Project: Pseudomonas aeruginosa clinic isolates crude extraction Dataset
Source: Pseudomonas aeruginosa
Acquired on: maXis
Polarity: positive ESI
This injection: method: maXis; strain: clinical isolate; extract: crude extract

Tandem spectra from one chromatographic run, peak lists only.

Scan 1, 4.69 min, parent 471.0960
247.043:100,
244.163:18,
248.046:18,
339.219:5,
265.051:5,
245.164:5,
321.200:5,
429.210:4,
247.002:4,
188.236:3,
228.134:3,
217.133:3,
202.160:3,
244.128:3,
157.090:3,
350.874:3,
249.011:3,
218.048:3,
247.723:3,
455.254:3,
65.063:3,
365.114:3

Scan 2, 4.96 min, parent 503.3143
260.158:100,
244.164:81,
258.142:32,
242.146:29,
246.142:28,
261.160:27,
245.165:13,
259.147:7,
159.058:6,
389.839:5,
183.147:5,
305.090:5,
243.151:4,
276.157:4,
338.086:4,
469.190:4,
468.161:4,
353.895:4,
358.230:4,
126.071:4,
136.058:4,
363.176:4

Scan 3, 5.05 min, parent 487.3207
244.163:100,
242.148:30,
245.165:24,
260.157:5,
243.149:4,
410.840:3,
184.069:3,
246.171:3,
368.872:3,
428.840:3,
188.092:3,
315.152:3,
224.925:2,
276.149:2,
352.864:2,
165.195:2,
154.115:2,
429.843:2,
337.107:2,
209.004:2,
243.012:2,
283.889:2

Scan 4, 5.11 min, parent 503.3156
244.164:100,
260.159:57,
258.142:24,
245.167:17,
242.147:13,
261.162:13,
243.149:7,
305.084:6,
259.147:5,
262.165:4,
321.211:4,
246.169:3,
230.933:2,
306.082:2

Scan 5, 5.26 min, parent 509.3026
266.144:100,
244.162:25,
339.218:19,
262.165:13,
357.210:13,
242.144:12,
478.812:11,
245.184:10,
274.151:10,
416.450:10,
199.007:10,
321.196:10,
134.131:10,
263.878:10,
414.828:10,
213.126:9,
505.457:9,
363.019:9,
458.140:9,
211.950:9,
337.217:9,
288.188:9

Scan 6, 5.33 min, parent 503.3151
244.164:100,
260.158:80,
261.159:17,
245.165:14,
242.149:6,
246.169:4,
209.125:3,
407.058:3,
122.070:3,
262.162:2,
212.849:2,
238.097:2,
367.383:2,
258.175:2,
339.215:2,
159.069:2,
319.066:2,
116.007:2,
286.165:2,
322.654:2,
409.832:2,
389.839:2

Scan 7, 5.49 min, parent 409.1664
409.168:100,
339.213:44,
321.204:27,
357.227:26,
340.210:21,
316.837:20,
322.211:14,
368.876:14,
252.899:11,
351.869:11,
326.132:10,
210.993:10,
370.887:10,
303.025:9,
187.906:9,
266.029:9,
202.097:9,
262.133:9,
145.004:9,
321.248:9,
178.046:8,
205.032:8

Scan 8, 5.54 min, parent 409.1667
409.167:100,
339.214:32,
321.202:26,
352.866:16,
357.223:14,
316.844:14,
340.224:13,
332.857:12,
350.868:12,
341.218:11,
310.904:9,
334.854:9,
359.243:9,
298.190:9,
249.913:9,
392.207:8,
349.947:8,
379.162:8,
189.070:8,
361.259:8,
202.989:8,
261.126:8

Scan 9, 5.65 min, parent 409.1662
409.166:100,
339.214:40,
321.202:12,
357.219:10,
358.217:10,
322.208:7,
352.867:6,
292.897:6,
370.869:6,
333.861:6,
332.857:5,
237.095:5,
289.161:5,
320.905:5,
379.112:5,
195.073:5,
284.858:5,
212.031:5,
262.910:5,
120.076:5,
176.063:5,
350.872:5

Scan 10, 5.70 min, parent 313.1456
175.060:100,
258.894:46,
276.901:44,
294.911:39,
245.159:29,
174.050:29,
144.084:28,
228.095:28,
202.084:25,
146.055:25,
298.212:24,
184.071:23,
296.192:23,
172.073:22,
295.907:22,
229.158:21,
159.065:20,
254.867:20,
128.939:19,
116.988:18,
160.071:18,
227.108:17

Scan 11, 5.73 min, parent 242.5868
136.930:100,
172.074:68,
230.920:67,
221.916:59,
159.063:56,
107.085:45,
199.061:42,
147.111:41,
130.067:40,
236.978:40,
148.818:39,
154.937:39,
226.910:38,
118.157:38,
160.063:38,
205.910:38,
120.042:37,
233.999:37,
208.912:36,
230.965:36,
162.050:36,
181.899:36

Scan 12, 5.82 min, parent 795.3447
409.167:100,
410.172:18,
411.177:15,
421.037:10,
146.115:8,
583.405:8,
203.088:8,
546.747:7,
548.977:7,
302.818:7,
516.875:7,
591.620:7,
455.284:7,
378.189:7,
388.188:7,
687.168:7,
715.167:6,
247.904:6,
463.114:6,
180.173:6,
291.164:6,
325.059:6

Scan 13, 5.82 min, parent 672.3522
286.174:100,
288.187:29,
287.175:27,
284.197:10,
289.193:9,
409.164:7,
285.199:5,
286.110:5,
211.079:4,
465.089:4,
576.588:4,
502.443:4,
158.059:4,
471.926:3,
136.819:3,
368.302:3,
288.093:3,
253.279:3,
259.163:3,
303.171:3,
443.461:3,
618.276:3

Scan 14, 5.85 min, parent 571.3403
286.173:100,
288.189:62,
300.188:22,
284.191:15,
287.175:14,
272.192:13,
275.169:11,
270.176:9,
257.159:7,
273.196:7,
285.198:6,
109.106:6,
262.919:6,
473.734:5,
568.227:5,
132.041:5,
262.948:5,
141.117:5,
258.839:5,
476.734:5,
267.757:5,
259.127:5

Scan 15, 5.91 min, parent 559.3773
272.195:100,
288.188:89,
270.180:41,
289.193:28,
273.197:19,
286.175:10,
271.180:9,
284.190:5,
287.177:4,
274.196:4,
292.170:3,
388.888:2,
294.170:2,
245.140:2

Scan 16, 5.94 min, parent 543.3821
272.195:100,
270.179:71,
273.197:24,
271.182:18,
274.202:3,
288.187:2

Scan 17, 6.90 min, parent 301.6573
209.079:100,
245.096:99,
227.089:82,
286.172:65,
146.053:64,
205.089:59,
299.215:55,
166.999:48,
175.062:41,
217.070:39,
246.129:38,
296.808:37,
142.999:35,
205.111:35,
160.029:34,
260.169:34,
55.961:33,
140.037:33,
227.064:33,
212.092:32,
220.068:32,
188.085:31

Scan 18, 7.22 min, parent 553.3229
553.325:100,
407.267:52,
211.125:29,
408.270:16,
357.183:14,
260.153:14,
270.175:12,
358.183:11,
296.190:11,
411.207:10,
383.185:8,
286.170:7,
535.320:7,
269.164:7,
537.329:7,
409.169:6,
297.230:6,
300.203:6,
110.843:6,
321.198:5,
422.818:5,
538.393:5

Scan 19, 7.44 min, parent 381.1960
359.251:100,
211.120:91,
251.109:91,
184.049:87,
183.092:82,
158.948:80,
242.896:80,
360.360:78,
184.181:75,
188.990:75,
370.171:75,
294.857:74,
330.388:74,
354.670:74,
366.034:74,
350.744:73,
282.884:72,
360.280:72,
149.056:71,
186.057:71,
343.174:71,
89.088:69

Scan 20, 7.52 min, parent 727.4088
727.407:100,
435.290:17,
581.350:13,
200.174:10,
415.079:10,
725.436:9,
567.298:8,
570.776:8,
725.299:8,
574.922:8,
184.065:7,
451.713:7,
302.136:7,
341.272:7,
723.388:7,
129.055:7,
713.408:7,
245.150:6,
315.094:6,
665.697:6,
133.101:6,
397.214:6

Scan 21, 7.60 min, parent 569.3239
569.317:100,
329.086:66,
553.329:38,
284.157:31,
551.320:29,
286.176:29,
409.177:26,
288.193:26,
535.321:25,
312.150:20,
357.195:20,
260.155:19,
330.087:19,
424.196:18,
411.204:17,
435.185:17,
245.031:17,
423.195:17,
566.369:15,
555.337:15,
388.835:15,
397.174:15

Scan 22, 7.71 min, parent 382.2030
273.023:100,
245.035:38,
129.053:32,
203.022:26,
347.688:24,
371.247:21,
251.036:21,
273.131:21,
173.126:19,
234.733:19,
289.165:19,
339.212:19,
379.293:19,
183.109:19,
217.086:18,
288.164:18,
333.161:18,
85.025:18,
367.167:18,
185.013:17,
252.049:17,
112.994:17

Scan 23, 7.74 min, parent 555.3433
555.341:100,
537.333:86,
270.179:68,
411.193:54,
272.196:39,
538.341:38,
286.172:35,
266.144:29,
211.123:25,
535.344:25,
412.201:24,
553.337:22,
535.329:22,
244.120:21,
357.177:21,
425.211:21,
273.195:18,
284.161:18,
298.220:17,
411.287:17,
413.210:17,
220.930:16

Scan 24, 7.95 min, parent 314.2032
175.057:100,
314.205:90,
188.066:40,
189.075:38,
146.056:31,
176.063:25,
186.049:22,
174.049:21,
120.044:20,
187.057:17,
242.919:15,
245.867:14,
202.081:13,
310.943:13,
100.977:12,
174.124:12,
233.933:12,
183.067:12,
162.057:12,
193.128:11,
227.096:11,
198.043:11

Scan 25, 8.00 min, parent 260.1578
175.058:100,
260.157:99,
146.055:28,
176.065:28,
186.051:22,
236.938:21,
188.066:16,
104.044:13,
237.944:12,
185.049:11,
217.990:10,
147.057:10,
194.900:10,
232.111:9,
130.069:9,
223.766:9,
175.948:8,
195.062:8,
234.945:8,
184.079:8,
216.117:8,
125.011:8

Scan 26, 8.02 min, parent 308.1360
308.134:100,
243.102:15,
230.095:15,
172.070:14,
186.095:13,
175.060:13,
147.026:12,
200.098:11,
251.976:11,
219.072:11,
305.951:11,
164.982:11,
218.869:10,
192.063:10,
204.932:10,
221.872:10,
159.058:10,
263.901:10,
167.864:10,
185.068:10,
211.123:10,
193.040:9

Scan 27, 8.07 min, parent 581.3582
565.367:100,
581.355:74,
563.353:60,
566.375:32,
439.231:28,
441.252:28,
299.198:23,
313.089:22,
314.092:18,
312.087:17,
440.223:17,
288.188:16,
270.186:16,
435.302:14,
446.785:13,
489.733:13,
179.067:13,
469.233:12,
494.914:12,
298.226:12,
420.792:12,
442.241:12

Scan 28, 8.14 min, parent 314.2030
314.203:100,
175.058:40,
186.051:39,
174.050:33,
146.055:32,
176.061:19,
189.064:14,
188.066:12,
265.989:12,
162.058:12,
200.061:12,
170.062:11,
198.063:11,
130.067:11,
177.068:11,
196.069:10,
297.888:10,
272.976:10,
144.074:10,
236.101:10,
132.870:10,
125.095:10

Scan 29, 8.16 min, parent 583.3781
583.377:100,
411.198:79,
565.370:50,
566.377:42,
260.154:29,
441.242:28,
286.176:22,
288.184:22,
440.229:21,
581.392:20,
302.162:17,
407.303:15,
439.228:15,
319.980:14,
498.785:14,
144.041:14,
361.875:14,
284.875:14,
401.232:14,
433.308:14,
383.277:13,
407.817:13

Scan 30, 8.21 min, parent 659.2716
659.272:100,
335.208:32,
229.117:18,
286.149:17,
320.115:16,
592.723:16,
514.752:15,
497.853:15,
191.190:15,
518.246:15,
334.039:14,
613.310:14,
640.284:14,
488.198:14,
235.911:14,
336.213:14,
437.067:13,
657.360:13,
86.926:13,
340.251:13,
339.206:13,
390.845:13
